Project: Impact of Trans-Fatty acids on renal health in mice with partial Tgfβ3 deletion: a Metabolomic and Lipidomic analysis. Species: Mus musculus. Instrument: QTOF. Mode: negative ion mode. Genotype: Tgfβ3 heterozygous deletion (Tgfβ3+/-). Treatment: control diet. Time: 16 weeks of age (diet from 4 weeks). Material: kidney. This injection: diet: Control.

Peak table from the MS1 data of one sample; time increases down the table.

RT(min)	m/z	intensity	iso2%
0.23	256.953	1.5e3	-
0.27	352.862	1.7e3	-
0.28	281.966	1.2e3	-
0.28	152.995	9.7e2	-
0.30	420.843	1.0e3	-
0.57	97.932	8.9e2	-
0.60	94.917	1.8e3	-
0.60	431.003	9.5e2	-
0.62	320.887	3.4e3	-
0.62	132.959	3.2e3	-
0.62	88.970	3.2e3	-
0.62	262.859	2.9e3	-
0.62	160.990	2.9e3	-
0.62	263.866	2.8e3	-
0.62	152.896	2.8e3	-
0.62	117.000	2.7e3	-
0.62	288.936	2.7e3	-
0.62	295.994	2.6e3	-
0.62	115.991	2.3e3	-
0.62	130.888	2.3e3	-
0.62	144.943	2.2e3	-
0.62	163.925	2.1e3	-
0.62	70.999	1.9e3	-
0.62	608.038	1.7e3	-
0.62	305.861	1.6e3	-
0.62	150.915	1.5e3	-
0.62	188.934	1.5e3	-
0.62	421.837	1.5e3	-
0.62	57.962	1.3e3	-
0.62	138.907	1.3e3	-
0.62	57.951	1.2e3	-
0.62	208.915	1.1e3	-
0.62	162.933	1.0e3	-
0.62	371.005	1.0e3	-
0.62	344.864	9.3e2	-
0.63	460.001	3.3e3	-
0.63	338.873	3.0e3	-
0.63	680.060	2.6e3	32
0.63	386.982	1.9e3	-
0.63	311.963	1.5e3	-
0.63	456.006	1.4e3	-
0.63	444.019	1.3e3	-
0.63	368.006	1.1e3	-
0.63	406.859	8.9e2	-
0.63	487.022	8.7e2	-
0.65	226.966	3.2e3	-
0.65	294.954	2.9e3	-
0.65	104.929	2.2e3	-
0.65	192.930	2.1e3	-
0.65	297.900	1.8e3	-
0.65	117.936	1.1e3	-
0.70	154.012	3.2e3	-
0.70	275.107	2.6e3	-
0.70	394.054	1.8e3	-
0.72	99.009	3.5e3	-
0.72	204.004	3.3e3	-
0.72	327.029	3.0e3	-
0.72	150.042	2.7e3	-
0.72	129.019	2.4e3	-
0.72	379.086	2.3e3	-
0.72	116.035	2.0e3	-
0.72	300.039	1.6e3	-
0.72	117.019	1.2e3	-
0.72	481.114	1.1e3	-
0.73	126.905	3.3e3	-
0.73	94.981	3.0e3	-
0.73	79.958	3.0e3	-
0.73	466.124	2.9e3	-
0.73	71.014	2.7e3	-
0.73	341.007	2.4e3	-
0.73	252.992	2.3e3	-
0.73	85.030	2.2e3	-
0.73	208.985	2.0e3	-
0.73	341.032	1.8e3	-
0.73	325.107	1.7e3	-
0.73	207.837	1.6e3	-
0.73	103.004	1.6e3	-
0.73	377.019	1.4e3	-
0.73	98.007	1.4e3	-
0.73	341.084	1.3e3	-
0.73	239.018	1.2e3	-
0.73	120.013	1.2e3	-
0.73	317.900	1.1e3	-
0.75	108.902	3.5e3	-
0.75	411.108	3.2e3	-
0.75	294.040	2.9e3	-
0.75	225.018	2.7e3	-
0.75	110.899	2.6e3	-
0.75	484.042	2.4e3	-
0.75	375.132	2.4e3	-
0.75	205.840	2.3e3	-
0.75	212.003	2.3e3	-
0.75	144.872	2.2e3	-
0.75	404.193	2.0e3	-
0.75	324.094	1.7e3	-
0.75	544.081	1.7e3	-
0.75	96.922	1.6e3	-
0.75	255.089	1.6e3	-
0.75	560.151	1.5e3	-
0.75	148.008	1.4e3	-
0.75	308.098	1.2e3	-
0.75	190.945	1.1e3	-
0.75	197.031	9.8e2	-
0.75	73.030	8.6e2	-
0.77	195.051	3.5e3	-
0.77	436.007	2.9e3	-
0.77	313.100	2.7e3	-
0.77	450.139	2.7e3	-
0.77	277.074	2.6e3	-
0.77	403.149	2.4e3	-
0.77	279.090	2.0e3	-
0.77	172.991	1.8e3	-
0.77	455.043	1.6e3	-
0.77	462.058	1.6e3	-
0.77	349.150	1.6e3	-
0.77	524.179	1.5e3	-
0.77	429.091	1.5e3	-
0.77	395.005	1.4e3	-
0.77	247.063	1.3e3	-
0.77	319.140	1.2e3	-
0.77	146.869	1.0e3	-
0.77	522.910	1.0e3	-
0.78	107.050	3.4e3	-
0.78	242.982	3.3e3	-
0.78	181.838	3.1e3	-
0.78	217.054	2.7e3	-
0.78	146.984	2.6e3	-
0.78	168.872	2.5e3	-
0.78	549.176	2.2e3	-
0.78	200.863	2.2e3	-
0.78	277.845	2.1e3	-
0.78	189.869	1.9e3	-
0.78	594.148	1.6e3	-
0.78	385.139	1.6e3	-
0.78	390.160	1.4e3	-
0.78	389.130	1.2e3	-
0.78	158.082	1.2e3	-
0.78	332.994	1.1e3	-
0.78	172.867	1.0e3	-
0.78	147.030	1.0e3	-
0.80	290.874	3.4e3	-
0.80	617.175	3.3e3	-
0.80	215.888	3.3e3	-
0.80	345.864	3.3e3	-
0.80	159.843	3.2e3	-
0.80	376.067	3.2e3	-
0.80	288.877	3.2e3	-
0.80	170.870	2.5e3	-
0.80	221.846	2.5e3	-
0.80	344.112	2.0e3	-
0.80	570.173	2.0e3	-
0.80	217.885	1.9e3	-
0.80	258.954	1.7e3	-
0.80	183.879	1.7e3	-
0.80	156.893	1.6e3	-
0.80	393.034	1.6e3	-
0.80	409.007	1.6e3	-
0.80	471.152	1.5e3	-
0.80	125.097	1.5e3	-
0.80	142.876	1.3e3	-
0.80	516.057	1.3e3	-
0.80	634.117	1.3e3	-
0.80	497.023	1.3e3	-
0.80	237.080	1.2e3	-
0.80	481.048	1.1e3	-
0.80	276.916	1.1e3	-
0.80	584.055	1.1e3	-
0.80	292.871	1.1e3	-
0.80	361.931	1.0e3	-
0.80	385.051	1.0e3	-
0.80	217.931	9.6e2	-
0.80	260.952	8.6e2	-
0.82	289.908	3.4e3	-
0.82	274.918	3.3e3	-
0.82	392.953	3.2e3	-
0.82	187.098	3.0e3	-
0.82	291.903	2.9e3	-
0.82	172.098	2.4e3	-
0.82	171.102	2.4e3	-
0.82	148.909	2.1e3	-
0.82	166.866	2.0e3	-
0.82	362.937	1.6e3	-
0.82	354.061	1.5e3	-
0.82	297.037	1.3e3	-
0.83	414.166	3.4e3	-
0.83	201.113	2.9e3	-
0.83	182.059	2.7e3	-
0.83	180.917	2.3e3	-
0.83	1010.027	1.9e3	-
0.83	118.900	1.7e3	-
0.83	559.204	1.6e3	-
0.83	122.877	1.5e3	-
0.83	338.109	1.4e3	-
0.83	401.218	1.3e3	-
0.83	213.016	1.2e3	-
0.83	217.118	1.2e3	-
0.83	144.991	1.2e3	-
0.83	137.025	1.0e3	-
0.83	239.019	9.9e2	-
0.83	795.953	9.8e2	-
0.83	279.124	9.6e2	-
0.83	781.953	9.4e2	-
0.83	257.044	8.5e2	-
0.85	569.334	3.2e3	-
0.85	201.039	2.3e3	-
0.85	313.118	2.1e3	-
0.85	126.936	1.9e3	-
0.85	236.097	1.8e3	-
0.85	257.176	1.7e3	-
0.85	228.987	1.7e3	-
0.85	144.960	1.5e3	-
0.85	166.920	1.4e3	-
0.85	128.933	1.3e3	-
0.85	353.050	1.3e3	-
0.85	428.060	1.2e3	-
0.85	268.977	1.1e3	-
0.85	335.075	9.8e2	-
0.87	382.001	2.7e3	-
0.87	132.868	2.2e3	-
0.87	341.024	1.8e3	-
0.87	311.084	1.7e3	-
0.87	253.006	1.6e3	-
0.87	415.231	1.5e3	-
0.87	172.986	1.4e3	-
0.87	227.072	1.3e3	-
0.87	444.030	1.2e3	-
0.87	403.982	1.1e3	-
0.87	255.067	1.1e3	-
0.87	370.089	1.1e3	-
0.87	456.021	1.1e3	-
0.87	269.130	9.8e2	-
0.87	356.994	9.8e2	-
0.88	215.052	3.4e3	-
0.88	197.061	3.1e3	-
0.88	157.012	2.6e3	-
0.88	329.234	2.2e3	-
0.88	553.338	1.7e3	-
0.88	254.986	1.4e3	-
0.88	210.910	1.4e3	-
0.88	164.927	1.1e3	-
0.88	281.141	1.1e3	-
0.88	267.967	1.1e3	-
0.88	307.983	1.0e3	-
0.88	225.055	9.7e2	-
0.88	105.017	9.5e2	-
0.90	134.865	2.8e3	-
0.90	217.899	2.5e3	-
0.90	340.996	2.4e3	-
0.90	267.115	2.3e3	-
0.90	209.085	1.8e3	-
0.90	218.982	1.6e3	-
0.90	150.981	1.4e3	-
0.90	372.964	1.4e3	-
0.90	183.938	1.2e3	-
0.90	327.133	1.1e3	-
0.90	290.968	1.0e3	-
0.90	188.949	9.6e2	-
0.90	337.001	8.7e2	-
0.90	539.997	8.7e2	-
0.92	288.971	2.4e3	-
0.92	260.977	1.8e3	-
0.92	399.921	1.8e3	-
0.92	128.960	1.8e3	-
0.92	401.019	1.6e3	-
0.92	180.899	1.6e3	-
0.92	227.927	1.5e3	-
0.92	236.971	1.4e3	-
0.92	303.945	1.3e3	-
0.92	176.979	1.3e3	-
0.92	401.919	1.2e3	-
0.92	402.025	1.1e3	-
0.92	371.958	1.1e3	-
0.92	219.897	1.1e3	-
0.92	182.897	9.4e2	-
0.92	331.098	9.1e2	-
0.92	94.918	9.0e2	-
0.92	386.061	8.6e2	-
0.93	465.980	2.5e3	59
0.93	391.961	1.4e3	-
0.93	136.863	9.9e2	-
0.93	331.983	8.7e2	-
0.95	347.093	3.3e3	-
0.95	293.987	1.9e3	-
0.95	342.004	1.1e3	-
0.95	193.087	9.5e2	-
0.95	346.170	9.1e2	-
0.97	330.031	1.9e3	-
0.97	90.905	1.4e3	-
0.97	330.953	1.4e3	-
0.98	255.103	1.1e3	-
0.98	102.933	9.4e2	-
1.00	303.030	1.7e3	-
1.00	331.028	1.2e3	-
1.00	256.935	1.2e3	-
1.00	413.003	1.2e3	-
1.02	226.998	3.3e3	-
1.02	534.021	1.3e3	-
1.02	242.944	1.2e3	-
1.02	256.012	1.0e3	-
1.02	292.983	9.9e2	-
1.02	221.975	8.6e2	-
1.03	236.106	2.5e3	-
1.03	108.989	2.2e3	-
1.03	58.959	2.2e3	-
1.03	267.114	2.0e3	-
1.03	459.204	1.7e3	-
1.03	235.926	1.6e3	-
1.03	220.147	1.3e3	-
1.03	322.045	1.1e3	-
1.03	503.167	9.4e2	-
1.03	327.034	9.2e2	-
1.05	154.975	3.0e3	-
1.05	221.155	2.1e3	-
1.05	229.011	1.6e3	-
1.05	166.994	1.4e3	-
1.05	295.993	1.4e3	-
1.05	256.953	1.4e3	-
1.05	123.005	1.4e3	-
1.05	154.992	1.2e3	-
1.05	195.139	1.0e3	-
1.05	323.128	8.7e2	-
1.05	155.989	8.5e2	-
1.05	1049.935	8.5e2	-
1.07	220.976	3.5e3	-
1.07	385.982	3.2e3	-
1.07	339.988	2.0e3	-
1.07	186.935	1.0e3	-
1.08	152.979	2.1e3	-
1.08	403.049	2.0e3	-
1.08	211.020	1.9e3	-
1.08	255.943	9.4e2	-
1.08	681.061	8.8e2	-
1.10	430.006	1.6e3	-
1.10	460.002	1.6e3	-
1.10	477.067	1.2e3	-
1.12	90.998	2.2e3	-
1.12	211.001	2.1e3	-
1.12	352.857	1.4e3	-
1.12	248.964	1.0e3	-
1.12	544.966	8.9e2	-
1.12	283.008	8.8e2	-
1.12	369.012	8.8e2	-
1.17	371.207	1.2e3	-
1.17	393.114	1.1e3	-
1.17	236.953	1.1e3	-
1.17	249.152	8.6e2	-
1.20	311.222	1.9e3	-
1.20	387.286	1.6e3	-
1.20	310.965	1.3e3	-
1.20	411.105	9.5e2	-
1.22	283.138	2.7e3	-
1.25	357.091	1.0e3	-
1.25	97.959	8.7e2	-
1.30	300.049	2.9e3	-
1.32	1047.937	1.4e3	-
1.32	233.155	1.3e3	-
1.33	147.965	2.0e3	-
1.33	243.028	1.7e3	-
1.35	156.997	9.7e2	-
1.37	385.223	1.9e3	-
1.37	269.212	1.4e3	-
1.37	249.979	1.1e3	-
1.38	346.056	1.6e3	-
1.38	307.159	1.0e3	-
1.43	333.136	3.0e3	-
1.43	315.254	2.3e3	-
1.43	1186.150	1.6e3	-
1.43	152.902	1.5e3	-
1.43	165.912	1.1e3	-
1.43	241.069	9.3e2	-
1.45	350.126	1.5e3	-
1.47	294.208	9.3e2	-
1.50	235.925	1.4e3	-
1.50	352.861	9.4e2	-
1.52	279.234	1.4e3	-
1.52	172.960	9.0e2	-
1.53	644.960	1.9e3	-
1.53	303.233	1.1e3	-
1.57	293.210	1.6e3	-
1.57	261.873	9.9e2	-
1.58	163.896	1.1e3	-
1.58	917.520	9.3e2	-
1.60	323.169	1.8e3	-
1.60	218.868	8.8e2	-
1.62	271.228	1.1e3	-
1.62	431.211	1.1e3	-
1.62	394.152	1.1e3	-
1.63	485.140	2.2e3	-
1.63	236.951	9.2e2	-
1.65	492.354	1.3e3	-
1.67	279.164	3.2e3	-
1.67	259.022	1.6e3	-
1.67	221.155	1.4e3	-
1.68	250.145	1.2e3	-
1.70	275.169	2.8e3	-
1.70	664.066	1.1e3	-
1.72	151.896	2.2e3	-
1.72	421.188	1.1e3	-
1.75	319.228	1.5e3	-
1.78	183.012	3.4e3	-
